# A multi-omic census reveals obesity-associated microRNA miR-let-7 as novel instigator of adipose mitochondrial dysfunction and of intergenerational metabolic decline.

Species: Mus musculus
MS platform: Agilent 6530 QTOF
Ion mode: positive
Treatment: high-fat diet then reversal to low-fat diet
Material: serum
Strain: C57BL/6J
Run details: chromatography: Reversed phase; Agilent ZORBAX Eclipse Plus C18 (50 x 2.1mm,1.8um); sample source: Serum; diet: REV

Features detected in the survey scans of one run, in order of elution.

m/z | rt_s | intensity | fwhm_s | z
182.191 | 428 | 7.5e2 | 4 | -
586.312 | 428 | 3.0e3 | 7 | 1
341.282 | 428 | 7.9e2 | 2 | -
501.168 | 428 | 7.8e2 | 2 | -
534.297 | 429 | 2.3e3 | 5 | -
458.285 | 429 | 1.1e3 | 8 | -
832.429 | 429 | 8.4e2 | 6 | -
654.298 | 429 | 1.5e3 | 5 | -
991.673 | 429 | 7.0e2 | 5 | -
207.207 | 429 | 6.7e2 | 3 | -
271.155 | 429 | 7.5e2 | 4 | -
99.968 | 429 | 7.2e2 | 6 | -
365.137 | 430 | 1.9e3 | 3 | -
351.194 | 430 | 1.1e3 | 4 | -
447.341 | 430 | 1.1e3 | 3 | -
722.286 | 430 | 8.3e2 | 4 | -
330.263 | 430 | 2.8e3 | 5 | 1
417.297 | 430 | 1.1e3 | 2 | -
118.085 | 430 | 7.7e2 | 6 | -
274.273 | 430 | 7.7e2 | 11 | -
258.243 | 430 | 1.3e3 | 8 | -
766.527 | 430 | 7.7e2 | 15 | -
121.138 | 431 | 1.4e3 | 5 | -
664.455 | 431 | 6.9e2 | 8 | -
313.235 | 431 | 1.9e3 | 3 | -
281.248 | 431 | 8.5e2 | 7 | -
329.206 | 431 | 7.8e2 | 4 | -
831.415 | 431 | 1.6e3 | 6 | -
226.950 | 431 | 1.6e3 | 3 | -
480.235 | 431 | 1.5e3 | 11 | -
443.301 | 431 | 1.2e3 | 5 | -
620.429 | 431 | 6.7e2 | 2 | -
417.301 | 432 | 1.2e3 | 2 | -
178.122 | 432 | 7.9e2 | 9 | -
401.283 | 432 | 6.7e2 | 3 | -
399.251 | 432 | 2.2e3 | 2 | -
920.571 | 432 | 1.2e3 | 4 | 1
544.338 | 433 | 8.4e2 | 5 | -
522.357 | 433 | 1.5e3 | 5 | -
276.169 | 433 | 9.7e2 | 11 | -
426.309 | 433 | 7.5e2 | 3 | -
150.026 | 433 | 6.9e2 | 6 | -
145.113 | 433 | 8.5e2 | 3 | -
722.504 | 433 | 6.6e2 | 10 | 1
182.189 | 434 | 1.3e3 | 9 | -
104.188 | 434 | 1.1e3 | 5 | -
271.155 | 434 | 6.7e2 | 2 | -
391.281 | 434 | 9.4e2 | 5 | -
528.409 | 434 | 9.0e2 | 4 | -
65.019 | 434 | 8.5e2 | 20 | -
406.203 | 434 | 1.3e3 | 6 | -
455.307 | 434 | 1.0e3 | 4 | -
902.422 | 434 | 8.1e2 | 7 | -
405.280 | 435 | 8.9e2 | 3 | -
147.079 | 435 | 8.5e2 | 3 | -
896.465 | 435 | 8.4e2 | 5 | -
917.401 | 435 | 7.8e2 | 3 | -
158.157 | 435 | 7.5e2 | 3 | -
488.358 | 435 | 6.7e2 | 2 | -
449.284 | 435 | 6.6e2 | 3 | -
896.476 | 435 | 7.5e2 | 3 | -
406.280 | 435 | 2.3e3 | 2 | -
396.333 | 435 | 2.2e3 | 3 | -
440.359 | 435 | 2.1e3 | 2 | -
185.081 | 435 | 1.5e3 | 2 | -
743.418 | 435 | 1.1e3 | 1 | -
129.019 | 435 | 1.0e3 | 2 | -
379.259 | 436 | 2.0e3 | 3 | -
352.321 | 436 | 1.7e3 | 3 | -
417.298 | 436 | 1.4e3 | 9 | -
291.256 | 436 | 8.6e2 | 4 | -
281.172 | 436 | 8.3e2 | 3 | -
407.206 | 436 | 7.6e2 | 8 | -
308.280 | 436 | 1.2e3 | 4 | -
417.292 | 436 | 1.2e3 | 3 | -
291.251 | 437 | 1.3e3 | 4 | -
501.167 | 437 | 9.8e2 | 26 | -
143.960 | 437 | 9.7e2 | 4 | -
323.167 | 437 | 9.0e2 | 2 | -
998.702 | 437 | 6.8e2 | 4 | -
184.986 | 437 | 2.8e3 | 3 | -
118.087 | 437 | 7.0e2 | 7 | -
217.106 | 438 | 1.5e3 | 22 | -
147.078 | 438 | 1.3e3 | 2 | -
420.543 | 438 | 1.3e3 | 3 | -
186.980 | 438 | 9.6e2 | 8 | -
147.110 | 438 | 7.3e2 | 5 | -
215.124 | 438 | 6.6e2 | 2 | -
227.126 | 438 | 2.3e3 | 13 | -
301.146 | 438 | 1.1e3 | 2 | -
243.136 | 438 | 8.1e2 | 6 | -
173.080 | 438 | 7.4e2 | 2 | -
410.349 | 438 | 1.5e3 | 4 | 1
100.156 | 438 | 1.5e3 | 13 | -
150.029 | 438 | 1.1e3 | 2 | -
100.184 | 438 | 8.8e2 | 8 | -
99.969 | 438 | 7.1e2 | 6 | -
122.053 | 439 | 3.8e3 | 5 | -
410.344 | 439 | 1.3e3 | 4 | -
103.132 | 439 | 9.2e2 | 13 | -
263.076 | 439 | 7.8e2 | 2 | -
121.140 | 439 | 2.3e3 | 51 | -
122.093 | 439 | 1.7e3 | 11 | -
415.304 | 439 | 1.1e3 | 5 | -
114.070 | 439 | 1.1e3 | 6 | -
158.155 | 439 | 6.6e2 | 6 | -
361.227 | 439 | 1.6e3 | 2 | -
371.273 | 440 | 1.3e3 | 3 | -
121.171 | 440 | 1.0e3 | 12 | -
150.026 | 440 | 8.9e2 | 13 | -
426.314 | 440 | 7.0e2 | 7 | -
902.419 | 440 | 1.4e3 | 8 | -
366.321 | 440 | 1.2e3 | 4 | -
371.277 | 440 | 1.4e3 | 4 | -
327.248 | 440 | 9.0e2 | 4 | -
304.298 | 440 | 7.2e2 | 5 | -
293.175 | 441 | 3.5e3 | 35 | -
352.338 | 441 | 1.3e3 | 10 | -
861.613 | 441 | 8.4e2 | 3 | -
894.485 | 441 | 7.9e2 | 6 | -
361.223 | 441 | 1.0e3 | 4 | -
663.456 | 441 | 9.5e2 | 12 | -
422.324 | 441 | 1.5e3 | 18 | -
978.601 | 441 | 7.7e2 | 5 | -
273.167 | 441 | 6.9e2 | 5 | -
167.035 | 441 | 6.7e2 | 4 | -
458.277 | 442 | 1.3e3 | 9 | -
899.442 | 442 | 1.2e3 | 6 | -
294.178 | 442 | 9.0e2 | 6 | -
915.413 | 442 | 6.8e2 | 9 | 1
443.308 | 442 | 1.6e3 | 4 | -
896.467 | 442 | 1.3e3 | 6 | 1
978.620 | 442 | 9.0e2 | 4 | 1
256.300 | 443 | 3.2e3 | 40 | 1
917.395 | 443 | 1.2e3 | 5 | -
901.422 | 443 | 2.9e3 | 6 | -
319.223 | 443 | 1.1e3 | 6 | -
145.114 | 443 | 7.5e2 | 2 | -
570.593 | 443 | 6.8e2 | 5 | 1
860.608 | 444 | 2.1e3 | 12 | -
480.237 | 444 | 1.3e3 | 17 | -
90.977 | 444 | 2.5e3 | 40 | -
417.295 | 444 | 1.3e3 | 5 | -
274.270 | 445 | 6.8e2 | 3 | -
309.129 | 445 | 6.7e2 | 8 | -
342.372 | 445 | 1.4e3 | 15 | -
369.125 | 445 | 3.0e3 | 2 | -
458.287 | 445 | 1.4e3 | 1 | -
114.066 | 446 | 1.1e3 | 19 | -
270.242 | 446 | 9.6e2 | 3 | -
104.189 | 446 | 7.8e2 | 13 | -
544.339 | 446 | 3.4e3 | 9 | 1
898.598 | 446 | 1.0e3 | 3 | -
407.210 | 446 | 9.2e2 | 6 | -
612.330 | 446 | 8.4e2 | 3 | -
496.342 | 446 | 2.2e3 | 6 | -
898.609 | 446 | 9.2e2 | 3 | -
379.267 | 446 | 7.1e2 | 3 | -
523.356 | 447 | 2.1e3 | 7 | 1
485.192 | 447 | 1.3e3 | 12 | -
103.130 | 447 | 8.2e2 | 5 | -
458.280 | 447 | 9.9e2 | 2 | -
304.301 | 447 | 7.3e2 | 9 | -
854.585 | 447 | 3.7e3 | 3 | 1
417.299 | 447 | 1.4e3 | 21 | 1
276.167 | 448 | 1.1e3 | 10 | -
459.279 | 448 | 7.0e2 | 2 | -
831.486 | 448 | 1.3e3 | 4 | -
294.184 | 448 | 9.1e2 | 5 | -
815.514 | 448 | 2.7e3 | 4 | 1
145.987 | 448 | 1.3e3 | 6 | -
399.270 | 448 | 1.2e3 | 2 | -
815.508 | 449 | 2.7e3 | 3 | 1
103.131 | 449 | 1.2e3 | 7 | -
405.296 | 449 | 8.7e2 | 17 | -
422.326 | 449 | 1.5e3 | 7 | -
383.205 | 449 | 9.3e2 | 10 | -
771.488 | 449 | 3.5e3 | 4 | 1
787.461 | 449 | 1.8e3 | 3 | 1
483.247 | 449 | 8.7e2 | 2 | -
383.210 | 449 | 7.2e2 | 3 | -
271.151 | 449 | 6.9e2 | 5 | -
147.984 | 450 | 7.7e2 | 11 | -
122.091 | 450 | 1.1e3 | 2 | -
478.292 | 450 | 8.5e2 | 4 | -
743.440 | 450 | 1.5e3 | 4 | -
410.345 | 450 | 7.2e2 | 3 | -
727.461 | 451 | 3.4e3 | 4 | 1
743.432 | 451 | 1.9e3 | 3 | 1
158.964 | 451 | 1.1e3 | 35 | -
391.284 | 451 | 9.6e2 | 23 | -
379.265 | 451 | 9.0e2 | 3 | -
145.080 | 451 | 1.3e3 | 3 | -
178.122 | 451 | 7.7e2 | 8 | -
274.273 | 451 | 7.1e2 | 6 | -
371.284 | 451 | 7.1e2 | 4 | -
130.159 | 452 | 3.8e3 | 65 | -
257.301 | 452 | 9.1e2 | 7 | -
683.436 | 452 | 2.5e3 | 4 | 1
699.408 | 452 | 1.2e3 | 4 | 1
107.967 | 452 | 6.7e2 | 3 | -
341.283 | 452 | 1.2e3 | 14 | -
472.326 | 452 | 9.5e2 | 2 | -
545.344 | 452 | 6.9e2 | 3 | -
639.409 | 453 | 2.0e3 | 5 | 1
427.231 | 453 | 9.7e2 | 2 | -
441.193 | 453 | 2.9e3 | 2 | -
329.164 | 453 | 1.9e3 | 1 | -
655.380 | 453 | 9.6e2 | 3 | -
121.173 | 453 | 7.2e2 | 3 | -
341.357 | 453 | 7.1e2 | 1 | -
427.314 | 453 | 7.0e2 | 4 | -
595.383 | 453 | 1.6e3 | 4 | 1
428.298 | 453 | 1.4e3 | 2 | -
895.491 | 453 | 1.4e3 | 4 | -
426.311 | 453 | 1.1e3 | 7 | -
145.113 | 453 | 7.8e2 | 6 | -
941.701 | 453 | 7.6e2 | 27 | -
900.445 | 454 | 1.9e3 | 4 | -
455.312 | 454 | 1.0e3 | 7 | -
611.356 | 454 | 7.0e2 | 3 | -
916.422 | 454 | 1.3e3 | 4 | -
276.170 | 454 | 8.2e2 | 2 | -
1036.640 | 454 | 7.5e2 | 4 | -
124.087 | 454 | 7.1e2 | 20 | -
145.078 | 454 | 1.3e3 | 2 | -
551.355 | 455 | 2.1e3 | 3 | 1
340.359 | 455 | 1.7e3 | 46 | -
861.603 | 455 | 7.6e2 | 4 | -
1036.658 | 455 | 7.2e2 | 7 | -
375.251 | 455 | 4.2e3 | 3 | 1
507.329 | 455 | 3.0e3 | 3 | 1
463.304 | 456 | 4.0e3 | 3 | -
370.296 | 456 | 3.6e3 | 3 | -
371.297 | 456 | 1.5e3 | 3 | -
435.250 | 456 | 1.2e3 | 2 | -
261.132 | 456 | 9.8e2 | 11 | -
429.312 | 457 | 7.9e2 | 3 | -
426.305 | 457 | 7.1e2 | 5 | -
327.247 | 457 | 6.7e2 | 2 | -
147.076 | 457 | 6.6e2 | 2 | -
447.347 | 457 | 1.7e3 | 33 | 1
323.123 | 457 | 8.7e2 | 3 | -
727.465 | 457 | 7.7e2 | 3 | -
271.154 | 457 | 6.8e2 | 5 | -
943.990 | 458 | 1.7e3 | 30 | -
383.202 | 458 | 9.2e2 | 6 | -
639.397 | 458 | 7.5e2 | 2 | -
100.184 | 458 | 7.2e2 | 14 | -
844.518 | 458 | 1.2e3 | 5 | 1
182.192 | 459 | 1.2e3 | 3 | -
114.069 | 459 | 8.7e2 | 2 | -
767.528 | 459 | 8.6e2 | 6 | -
229.271 | 459 | 6.6e2 | 10 | -
485.191 | 459 | 1.4e3 | 2 | -
135.002 | 459 | 6.8e2 | 28 | -
430.914 | 459 | 7.7e2 | 17 | -
339.272 | 459 | 7.1e2 | 13 | -
128.152 | 460 | 8.8e2 | 14 | -
422.324 | 460 | 1.6e3 | 14 | -
800.489 | 460 | 1.2e3 | 5 | 1
178.120 | 460 | 6.8e2 | 5 | -
501.161 | 460 | 8.4e2 | 8 | -
861.618 | 460 | 8.3e2 | 3 | -
341.274 | 460 | 7.8e2 | 2 | -
380.336 | 460 | 7.1e2 | 8 | -
425.213 | 460 | 6.9e2 | 3 | -
385.290 | 461 | 8.3e2 | 7 | -
756.463 | 461 | 1.0e3 | 5 | -
522.592 | 461 | 7.5e2 | 7 | -
758.462 | 461 | 6.9e2 | 5 | -
340.360 | 461 | 1.8e3 | 5 | -
635.453 | 461 | 7.1e2 | 3 | -
685.433 | 461 | 6.7e2 | 10 | -
923.012 | 462 | 1.4e3 | 24 | -
901.443 | 462 | 1.4e3 | 6 | 1
121.173 | 462 | 7.3e2 | 6 | -
380.345 | 462 | 6.7e2 | 1 | -
399.216 | 462 | 1.3e3 | 3 | -
485.198 | 462 | 1.0e3 | 3 | -
263.078 | 462 | 7.4e2 | 4 | -
997.693 | 462 | 7.4e2 | 19 | -
340.356 | 463 | 1.9e3 | 9 | -
167.034 | 463 | 9.0e2 | 13 | -
455.312 | 463 | 8.7e2 | 2 | -
426.309 | 463 | 7.6e2 | 2 | -
406.204 | 463 | 1.7e3 | 29 | -
458.273 | 463 | 1.5e3 | 7 | -
145.114 | 463 | 7.2e2 | 4 | -
480.234 | 463 | 1.0e3 | 3 | -
121.168 | 463 | 7.2e2 | 2 | -
182.190 | 464 | 1.3e3 | 18 | -
273.168 | 464 | 6.7e2 | 8 | -
342.376 | 464 | 1.5e3 | 6 | -
59.062 | 464 | 7.2e2 | 5 | -
679.476 | 464 | 6.7e2 | 7 | -
915.415 | 464 | 3.2e3 | 6 | 1
128.149 | 464 | 9.5e2 | 4 | -
447.347 | 465 | 1.7e3 | 6 | -
147.985 | 465 | 7.8e2 | 3 | -
362.929 | 465 | 7.0e2 | 2 | -
663.454 | 465 | 1.1e3 | 20 | -
261.134 | 465 | 9.7e2 | 2 | -
352.340 | 465 | 8.7e2 | 19 | -
383.201 | 466 | 8.7e2 | 3 | -
257.307 | 466 | 7.2e2 | 5 | -
664.450 | 466 | 6.9e2 | 9 | -
722.503 | 466 | 1.1e3 | 6 | -
455.306 | 466 | 7.6e2 | 4 | -
227.128 | 467 | 1.3e3 | 4 | -
271.151 | 467 | 8.4e2 | 6 | -
150.027 | 467 | 8.3e2 | 15 | -
228.269 | 467 | 3.4e3 | 56 | -
767.527 | 467 | 7.5e2 | 2 | -
121.169 | 467 | 7.4e2 | 4 | -
128.153 | 467 | 7.3e2 | 2 | -
227.126 | 467 | 1.7e3 | 13 | -
147.982 | 467 | 7.0e2 | 4 | -
100.155 | 468 | 1.2e3 | 7 | -
304.300 | 468 | 9.9e2 | 18 | -
485.198 | 468 | 9.8e2 | 2 | -
216.923 | 468 | 7.9e2 | 6 | -
480.231 | 468 | 8.4e2 | 3 | -
64.082 | 468 | 8.3e2 | 13 | -
352.334 | 468 | 8.2e2 | 9 | -
723.503 | 468 | 6.8e2 | 9 | -
251.047 | 468 | 3.5e3 | 2 | -
406.207 | 468 | 1.3e3 | 4 | -
167.032 | 468 | 8.2e2 | 2 | -
298.344 | 468 | 7.7e2 | 5 | -
363.172 | 469 | 8.5e2 | 3 | -
294.940 | 469 | 7.0e2 | 4 | -
340.359 | 469 | 1.9e3 | 11 | -
455.302 | 469 | 1.1e3 | 4 | -
681.492 | 469 | 6.6e2 | 5 | -
226.952 | 470 | 2.6e3 | 46 | -
512.412 | 470 | 1.5e3 | 2 | 1
391.283 | 470 | 1.0e3 | 8 | -
600.470 | 470 | 8.2e2 | 6 | -
997.689 | 470 | 7.0e2 | 7 | -
468.390 | 470 | 2.0e3 | 3 | -
417.296 | 470 | 1.0e3 | 2 | -
424.364 | 471 | 3.1e3 | 5 | -
473.346 | 471 | 1.2e3 | 5 | -
485.192 | 471 | 1.0e3 | 3 | -
273.166 | 471 | 7.4e2 | 4 | -
195.122 | 471 | 1.1e3 | 6 | -
59.061 | 471 | 8.6e2 | 12 | -
381.339 | 472 | 9.5e2 | 5 | -
480.241 | 472 | 9.2e2 | 9 | -
167.035 | 472 | 7.3e2 | 3 | -
342.373 | 472 | 1.5e3 | 8 | -
430.913 | 472 | 8.7e2 | 11 | -
352.341 | 472 | 8.6e2 | 6 | -
386.292 | 472 | 8.2e2 | 5 | -
861.605 | 472 | 8.1e2 | 4 | -
147.984 | 472 | 7.5e2 | 7 | -
151.095 | 472 | 6.6e2 | 5 | -
512.417 | 472 | 1.6e3 | 4 | -
473.339 | 472 | 1.3e3 | 6 | 1
363.312 | 472 | 1.1e3 | 5 | -
685.432 | 472 | 8.7e2 | 8 | -
732.548 | 473 | 1.3e3 | 3 | 1
121.173 | 473 | 7.4e2 | 5 | -
517.373 | 473 | 7.0e2 | 4 | -
443.305 | 473 | 1.9e3 | 33 | -
103.132 | 473 | 1.2e3 | 13 | -
385.292 | 473 | 2.7e3 | 6 | -
468.393 | 473 | 2.3e3 | 4 | 1
436.190 | 473 | 1.2e3 | 2 | -
425.364 | 473 | 9.6e2 | 6 | -
341.352 | 473 | 7.0e2 | 3 | -
380.338 | 474 | 3.0e3 | 6 | -
688.518 | 474 | 1.7e3 | 3 | 1
485.199 | 474 | 1.1e3 | 3 | -
178.123 | 474 | 6.9e2 | 5 | -
429.317 | 474 | 2.5e3 | 6 | -
122.094 | 474 | 1.3e3 | 25 | -
391.274 | 474 | 1.2e3 | 1 | -
722.506 | 474 | 1.1e3 | 19 | -
455.298 | 474 | 8.4e2 | 4 | -
649.449 | 475 | 7.5e2 | 4 | -
195.120 | 475 | 7.0e2 | 2 | -
644.494 | 475 | 2.5e3 | 3 | 1
158.963 | 475 | 9.9e2 | 8 | -
443.309 | 475 | 1.8e3 | 5 | -
766.534 | 475 | 9.0e2 | 9 | -
242.924 | 475 | 7.0e2 | 4 | -
341.361 | 475 | 6.9e2 | 4 | -
448.341 | 476 | 7.7e2 | 2 | -
459.282 | 476 | 7.4e2 | 8 | -
878.482 | 476 | 7.1e2 | 10 | 1
273.223 | 476 | 1.9e3 | 3 | -
342.372 | 476 | 1.7e3 | 6 | 1
605.424 | 476 | 9.7e2 | 3 | -
600.467 | 476 | 3.1e3 | 3 | 1
261.135 | 476 | 1.1e3 | 4 | -
64.082 | 476 | 9.2e2 | 4 | -
894.490 | 476 | 7.8e2 | 8 | -
360.342 | 477 | 7.0e2 | 6 | -
